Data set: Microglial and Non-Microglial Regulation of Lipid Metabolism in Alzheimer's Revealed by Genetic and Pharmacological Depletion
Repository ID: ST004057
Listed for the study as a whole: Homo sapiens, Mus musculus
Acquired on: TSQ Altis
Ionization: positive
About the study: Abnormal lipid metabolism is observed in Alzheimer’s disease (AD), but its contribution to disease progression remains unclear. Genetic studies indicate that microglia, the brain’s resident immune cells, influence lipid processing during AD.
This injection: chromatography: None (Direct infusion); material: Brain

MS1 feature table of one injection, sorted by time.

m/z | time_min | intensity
611.9 | 5.08 | 1.4e5
626.0 | 5.10 | 2.0e5
917.7 | 5.10 | 1.4e5
634.1 | 5.11 | 1.3e5
965.8 | 5.12 | 2.0e5
939.8 | 5.12 | 1.8e5
719.4 | 5.14 | 2.4e5
901.9 | 5.14 | 2.3e5
745.3 | 5.14 | 2.2e5
718.7 | 5.14 | 2.2e5
731.9 | 5.14 | 1.4e5
604.7 | 5.14 | 1.3e5
977.5 | 5.15 | 2.1e5
976.2 | 5.15 | 1.9e5
965.0 | 5.15 | 9.7e4
617.4 | 5.16 | 2.3e5
677.9 | 5.16 | 2.3e5
733.0 | 5.16 | 2.2e5
969.6 | 5.16 | 1.5e5
870.9 | 5.16 | 1.2e5
923.7 | 5.18 | 1.9e5
609.7 | 5.18 | 1.8e5
709.9 | 5.18 | 1.5e5
885.7 | 5.19 | 2.4e5
709.1 | 5.19 | 1.8e5
971.2 | 5.19 | 1.7e5
889.7 | 5.20 | 2.1e5
893.5 | 5.20 | 2.1e5
879.9 | 5.20 | 1.9e5
650.1 | 5.20 | 1.7e5
968.2 | 5.20 | 1.5e5
978.3 | 5.22 | 2.4e5
936.3 | 5.22 | 2.2e5
949.2 | 5.22 | 2.0e5
941.9 | 5.22 | 1.9e5
948.4 | 5.22 | 1.8e5
972.7 | 5.22 | 1.7e5
864.9 | 5.22 | 1.6e5
744.1 | 5.23 | 2.3e5
662.0 | 5.23 | 2.2e5
